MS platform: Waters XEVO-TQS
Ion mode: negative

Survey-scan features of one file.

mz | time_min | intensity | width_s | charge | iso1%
156.911 | 4.96 | 1.5e6 | 34 | - | -
118.881 | 4.96 | 1.5e6 | 18 | - | -
398.835 | 4.96 | 1.2e6 | 32 | - | -
156.719 | 4.96 | 1.2e6 | 16 | - | -
479.235 | 5.01 | 1.7e6 | 58 | - | -
283.862 | 5.01 | 1.4e6 | 40 | - | -
398.771 | 5.01 | 1.4e6 | 18 | - | -
298.778 | 5.01 | 1.3e6 | 47 | - | -
284.374 | 5.01 | 1.2e6 | 66 | - | -
60.043 | 5.01 | 1.1e6 | 45 | - | -
398.515 | 5.01 | 9.8e5 | 26 | - | -
136.040 | 5.01 | 9.1e5 | 16 | - | -
498.503 | 5.05 | 1.8e6 | 76 | - | -
264.977 | 5.05 | 1.2e6 | 29 | - | -
241.226 | 5.05 | 1.1e6 | 32 | - | -
173.236 | 5.05 | 9.5e5 | 37 | - | -
117.025 | 5.10 | 2.1e6 | 34 | - | -
115.232 | 5.10 | 1.7e6 | 42 | - | -
498.823 | 5.10 | 1.4e6 | 92 | - | -
118.753 | 5.10 | 1.3e6 | 32 | - | -
283.926 | 5.10 | 1.3e6 | 29 | - | -
217.795 | 5.10 | 1.3e6 | 18 | - | -
88.854 | 5.10 | 1.1e6 | 26 | - | -
118.625 | 5.10 | 1.1e6 | 50 | - | -
311.070 | 5.10 | 9.5e5 | 29 | - | -
123.747 | 5.14 | 1.9e6 | 21 | - | -
478.851 | 5.14 | 1.6e6 | 32 | - | -
146.411 | 5.14 | 1.5e6 | 21 | - | -
399.091 | 5.14 | 1.3e6 | 76 | - | -
398.963 | 5.14 | 1.3e6 | 47 | - | -
118.561 | 5.14 | 9.4e5 | 21 | - | -
284.310 | 5.18 | 1.5e6 | 84 | - | -
135.975 | 5.18 | 1.4e6 | 34 | - | -
232.903 | 5.18 | 1.2e6 | 24 | - | -
265.041 | 5.18 | 1.0e6 | 29 | - | -
174.709 | 5.23 | 1.9e6 | 47 | - | -
399.347 | 5.23 | 1.1e6 | 18 | - | -
147.179 | 5.27 | 2.1e6 | 24 | - | -
114.592 | 5.27 | 1.9e6 | 21 | - | -
147.244 | 5.27 | 1.5e6 | 40 | - | -
123.619 | 5.27 | 1.0e6 | 32 | - | -
498.311 | 5.27 | 8.7e5 | 18 | - | -
179.639 | 5.27 | 7.5e5 | 24 | - | -
217.923 | 5.31 | 1.9e6 | 69 | - | -
217.987 | 5.31 | 1.4e6 | 66 | - | -
197.052 | 5.31 | 1.4e6 | 18 | - | -
124.131 | 5.31 | 1.4e6 | 50 | - | -
253.133 | 5.31 | 1.2e6 | 40 | - | -
227.078 | 5.31 | 1.1e6 | 32 | - | -
136.680 | 5.36 | 1.4e6 | 53 | - | -
478.979 | 5.36 | 1.4e6 | 50 | - | -
283.990 | 5.36 | 1.2e6 | 50 | - | -
157.167 | 5.36 | 9.6e5 | 11 | - | -
155.054 | 5.40 | 1.6e6 | 13 | - | -
253.197 | 5.40 | 1.2e6 | 24 | - | -
255.950 | 5.40 | 1.1e6 | 66 | - | -
172.532 | 5.40 | 1.1e6 | 45 | - | -
166.002 | 5.45 | 2.1e6 | 71 | - | -
136.104 | 5.45 | 1.6e6 | 21 | - | -
128.037 | 5.45 | 1.5e6 | 140 | - | -
121.442 | 5.45 | 1.3e6 | 47 | - | -
154.926 | 5.45 | 1.2e6 | 16 | - | -
62.347 | 5.45 | 9.8e5 | 42 | - | -
128.165 | 5.45 | 8.0e5 | 24 | - | -
201.278 | 5.49 | 1.4e6 | 42 | - | -
89.110 | 5.49 | 1.4e6 | 47 | - | -
158.960 | 5.49 | 1.1e6 | 34 | - | -
218.051 | 5.53 | 2.1e6 | 32 | - | -
498.759 | 5.53 | 1.7e6 | 42 | - | -
155.118 | 5.53 | 1.3e6 | 42 | - | -
125.924 | 5.53 | 1.3e6 | 24 | - | -
60.043 | 5.53 | 1.1e6 | 18 | - | -
175.157 | 5.58 | 1.4e6 | 29 | - | -
398.579 | 5.58 | 1.4e6 | 11 | - | -
451.198 | 5.58 | 1.3e6 | 47 | - | -
217.603 | 5.58 | 1.2e6 | 50 | - | -
265.041 | 5.58 | 1.1e6 | 18 | - | -
217.731 | 5.58 | 1.1e6 | 24 | - | -
95.256 | 5.58 | 9.3e5 | 16 | - | -
266.513 | 5.58 | 9.3e5 | 34 | - | -
136.744 | 5.62 | 1.7e6 | 18 | - | -
122.146 | 5.62 | 1.4e6 | 26 | - | -
169.139 | 5.62 | 1.3e6 | 18 | - | -
114.464 | 5.62 | 1.3e6 | 84 | - | -
165.938 | 5.67 | 2.1e6 | 40 | - | -
174.837 | 5.67 | 1.6e6 | 37 | - | -
118.817 | 5.67 | 1.4e6 | 32 | - | -
256.014 | 5.67 | 1.2e6 | 24 | - | -
200.894 | 5.67 | 1.2e6 | 18 | - | -
128.101 | 5.67 | 1.2e6 | 32 | - | -
135.975 | 5.67 | 1.1e6 | 16 | - | -
124.131 | 5.67 | 1.1e6 | 21 | - | -
232.647 | 5.71 | 1.6e6 | 53 | - | -
154.734 | 5.71 | 1.3e6 | 29 | - | -
127.973 | 5.71 | 1.2e6 | 45 | - | -
94.552 | 5.71 | 9.7e5 | 18 | - | -
340.965 | 5.75 | 2.1e6 | 47 | - | -
119.009 | 5.75 | 2.0e6 | 24 | - | -
165.682 | 5.75 | 2.0e6 | 66 | - | -
200.958 | 5.75 | 1.5e6 | 47 | - | -
340.581 | 5.75 | 1.2e6 | 11 | - | -
127.781 | 5.75 | 1.1e6 | 32 | - | -
89.110 | 5.75 | 1.1e6 | 18 | - | -
450.814 | 5.80 | 2.1e6 | 26 | - | -
114.528 | 5.80 | 1.7e6 | 40 | - | -
124.003 | 5.80 | 1.4e6 | 50 | - | -
498.759 | 5.80 | 1.2e6 | 87 | - | -
168.755 | 5.80 | 7.8e5 | 45 | - | -
212.225 | 5.84 | 2.2e6 | 21 | - | -
280.853 | 5.84 | 8.9e5 | 24 | - | -
198.013 | 5.89 | 1.9e6 | 18 | - | -
232.775 | 5.89 | 1.8e6 | 29 | - | -
136.872 | 5.89 | 1.7e6 | 50 | - | -
174.581 | 5.89 | 1.7e6 | 50 | - | -
197.885 | 5.89 | 1.6e6 | 29 | - | -
218.179 | 5.89 | 1.4e6 | 61 | - | -
233.352 | 5.89 | 1.4e6 | 21 | - | -
135.719 | 5.89 | 1.4e6 | 29 | - | -
477.699 | 5.89 | 1.3e6 | 50 | - | -
197.180 | 5.89 | 1.2e6 | 24 | - | -
59.402 | 5.89 | 1.2e6 | 29 | - | -
232.519 | 5.89 | 1.1e6 | 24 | - | -
197.564 | 5.89 | 1.1e6 | 13 | - | -
498.567 | 5.89 | 1.1e6 | 58 | - | -
232.583 | 5.93 | 2.2e6 | 29 | - | -
210.369 | 5.93 | 2.0e6 | 13 | - | -
233.288 | 5.93 | 2.0e6 | 29 | - | -
196.540 | 5.93 | 1.8e6 | 32 | - | -
118.881 | 5.93 | 1.4e6 | 26 | - | -
264.721 | 5.93 | 1.3e6 | 58 | - | -
140.457 | 5.93 | 1.3e6 | 26 | - | -
201.150 | 5.93 | 1.1e6 | 24 | - | -
451.134 | 5.93 | 1.1e6 | 21 | - | -
197.692 | 5.93 | 1.1e6 | 21 | - | -
264.977 | 5.93 | 1.1e6 | 24 | - | -
212.161 | 5.93 | 1.1e6 | 16 | - | -
374.765 | 5.93 | 7.1e5 | 24 | - | -
211.969 | 5.97 | 2.2e6 | 24 | - | -
117.025 | 5.97 | 2.0e6 | 21 | - | -
165.554 | 5.97 | 1.9e6 | 37 | - | -
194.684 | 5.97 | 1.5e6 | 21 | - | -
341.093 | 5.97 | 1.5e6 | 29 | - | -
467.201 | 5.97 | 1.2e6 | 26 | - | -
281.173 | 5.97 | 1.1e6 | 18 | - | -
233.736 | 5.97 | 1.1e6 | 29 | - | -
265.297 | 6.02 | 1.6e6 | 32 | - | -
166.258 | 6.02 | 1.3e6 | 26 | - | -
283.670 | 6.02 | 1.2e6 | 71 | - | -
141.353 | 6.02 | 8.4e5 | 34 | - | -
94.872 | 6.06 | 1.9e6 | 26 | - | -
341.221 | 6.06 | 1.6e6 | 34 | - | -
186.745 | 6.06 | 1.4e6 | 16 | - | -
186.937 | 6.06 | 1.3e6 | 29 | - | -
399.219 | 6.06 | 9.5e5 | 13 | - | -
118.561 | 6.06 | 8.7e5 | 32 | - | -
264.913 | 6.11 | 1.6e6 | 92 | - | -
136.936 | 6.11 | 1.5e6 | 74 | - | -
267.025 | 6.11 | 1.3e6 | 18 | - | -
340.901 | 6.11 | 1.3e6 | 40 | - | -
255.694 | 6.11 | 1.2e6 | 42 | - | -
197.052 | 6.11 | 1.2e6 | 18 | - | -
180.215 | 6.11 | 1.2e6 | 16 | - | -
157.039 | 6.11 | 1.1e6 | 34 | - | -
123.683 | 6.11 | 1.1e6 | 53 | - | -
135.911 | 6.11 | 1.1e6 | 74 | - | -
498.887 | 6.11 | 1.1e6 | 29 | - | -
116.576 | 6.15 | 2.1e6 | 29 | - | -
194.876 | 6.15 | 1.9e6 | 18 | - | -
253.069 | 6.15 | 1.8e6 | 40 | - | -
187.065 | 6.15 | 1.6e6 | 32 | - | -
399.283 | 6.15 | 9.6e5 | 18 | - | -
172.404 | 6.19 | 1.8e6 | 29 | - | -
118.753 | 6.19 | 1.8e6 | 21 | - | -
124.067 | 6.19 | 1.7e6 | 18 | - | -
265.105 | 6.19 | 1.4e6 | 76 | - | -
451.262 | 6.19 | 1.1e6 | 100 | - | -
451.326 | 6.19 | 1.1e6 | 34 | - | -
398.707 | 6.19 | 9.9e5 | 26 | - | -
135.975 | 6.24 | 1.6e6 | 24 | - | -
146.859 | 6.24 | 1.6e6 | 24 | - | -
76.753 | 6.24 | 1.2e6 | 18 | - | -
62.347 | 6.24 | 1.2e6 | 55 | - | -
173.300 | 6.24 | 1.1e6 | 26 | - | -
256.142 | 6.24 | 9.2e5 | 16 | - | -
451.134 | 6.28 | 1.4e6 | 58 | - | -
255.630 | 6.28 | 1.3e6 | 63 | - | -
479.427 | 6.28 | 1.3e6 | 32 | - | -
264.849 | 6.28 | 9.6e5 | 26 | - | -
179.511 | 6.32 | 1.5e6 | 26 | - | -
180.023 | 6.32 | 9.8e5 | 34 | - | -
451.390 | 6.32 | 9.2e5 | 63 | - | -
268.946 | 6.32 | 9.0e5 | 29 | - | -
256.206 | 6.32 | 8.8e5 | 24 | - | -
479.363 | 6.37 | 1.6e6 | 13 | - | -
179.895 | 6.37 | 1.4e6 | 24 | - | -
118.625 | 6.37 | 9.1e5 | 18 | - | -
199.101 | 6.37 | 8.1e5 | 18 | - | -
128.101 | 6.41 | 1.4e6 | 29 | - | -
478.851 | 6.41 | 1.1e6 | 16 | - | -
451.454 | 6.41 | 7.6e5 | 21 | - | -
